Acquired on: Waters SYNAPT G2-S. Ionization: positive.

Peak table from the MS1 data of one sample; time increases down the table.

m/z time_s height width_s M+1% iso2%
150.055 82 7.9e3 16 - -
340.102 82 7.8e3 20 20 -
348.068 82 4.9e3 12 - -
153.066 85 2.7e5 15 7 -
174.124 85 9.0e4 20 8 1
367.149 85 6.1e4 15 18 -
173.079 85 3.4e4 15 6 -
330.059 85 1.3e4 15 - -
247.108 85 6.4e3 15 - -
389.131 85 5.7e3 15 - -
110.060 85 4.9e3 15 - -
182.068 90 4.1e4 16 - -
144.066 90 1.5e4 16 - -
166.050 90 1.4e4 16 - -
168.063 90 1.0e4 12 - -
184.060 90 8.7e3 16 - -
140.082 90 4.0e3 12 - -
276.144 94 5.6e4 13 11 -
257.113 94 3.3e4 16 - -
247.129 94 3.0e4 16 - -
343.063 94 2.6e4 16 16 -
203.082 94 2.0e4 16 20 -
239.100 94 1.8e4 16 - -
118.087 94 1.5e4 16 - -
181.050 94 1.2e4 12 - -
230.102 94 8.1e3 16 - -
149.023 94 7.5e3 16 - -
232.064 94 7.1e3 13 - -
127.039 94 6.9e3 33 - -
184.097 94 4.0e3 16 - -
260.149 98 3.5e4 17 - -
183.051 98 2.3e4 12 - -
407.115 98 2.2e4 12 - -
218.139 98 1.3e4 20 - -
124.051 98 1.1e4 32 - -
122.025 98 9.6e3 17 - -
353.084 98 6.5e3 37 - -
152.032 98 5.4e3 17 - -
145.050 98 5.4e3 16 - -
316.095 98 4.0e3 20 - -
167.057 102 8.2e4 20 - -
262.165 102 6.4e4 17 - -
148.040 102 8.7e3 32 - -
223.106 102 4.9e3 34 - -
367.149 107 6.8e4 12 17 4
288.144 107 2.5e4 12 - -
384.187 107 2.3e4 12 - -
297.107 107 1.3e4 25 - -
245.150 107 9.8e3 20 - -
150.055 107 9.2e3 37 - -
167.074 107 7.9e3 24 - -
165.066 107 7.6e3 24 - -
247.108 107 7.0e3 15 - -
174.091 107 6.8e3 25 - -
181.097 107 6.6e3 20 - -
199.108 107 6.3e3 12 - -
230.012 107 6.1e3 28 - -
272.126 107 5.1e3 12 - -
251.102 107 4.9e3 20 - -
204.066 107 4.8e3 20 - -
180.088 110 3.4e5 12 - -
166.086 110 7.6e4 12 - -
103.055 110 7.3e4 15 - -
221.092 110 2.3e4 12 - -
175.087 110 1.7e4 32 - -
375.223 110 1.2e4 12 - -
154.050 110 1.2e4 20 - -
227.103 110 1.2e4 37 - -
182.080 110 1.2e4 21 - -
192.066 110 1.1e4 20 - -
311.124 110 9.3e3 20 - -
149.060 110 8.1e3 17 - -
319.135 110 8.1e3 17 - -
209.092 110 6.9e3 12 - -
366.177 110 6.0e3 17 - -
225.124 110 3.7e3 37 - -
231.084 114 6.6e4 16 - -
333.115 114 3.8e4 24 - -
129.055 114 3.0e4 16 - -
184.097 114 2.6e4 16 - -
303.095 114 1.9e4 21 - -
401.141 114 1.6e4 24 - -
223.096 114 1.4e4 12 - -
200.071 114 1.3e4 29 22 -
217.104 114 1.2e4 16 - -
107.050 114 1.2e4 16 - -
116.071 114 9.7e3 33 - -
253.116 114 8.9e3 37 - -
240.123 114 8.6e3 16 - -
196.097 114 7.7e3 16 - -
381.078 114 7.4e3 12 - -
194.118 114 4.7e3 24 - -
159.029 114 4.3e3 21 - -
111.045 114 4.0e3 34 - -
304.175 119 2.4e5 21 - -
247.129 119 1.7e5 25 - -
132.045 119 1.5e5 17 - -
201.124 119 8.3e4 17 - -
206.045 119 3.1e4 25 - -
265.118 119 2.5e4 17 - -
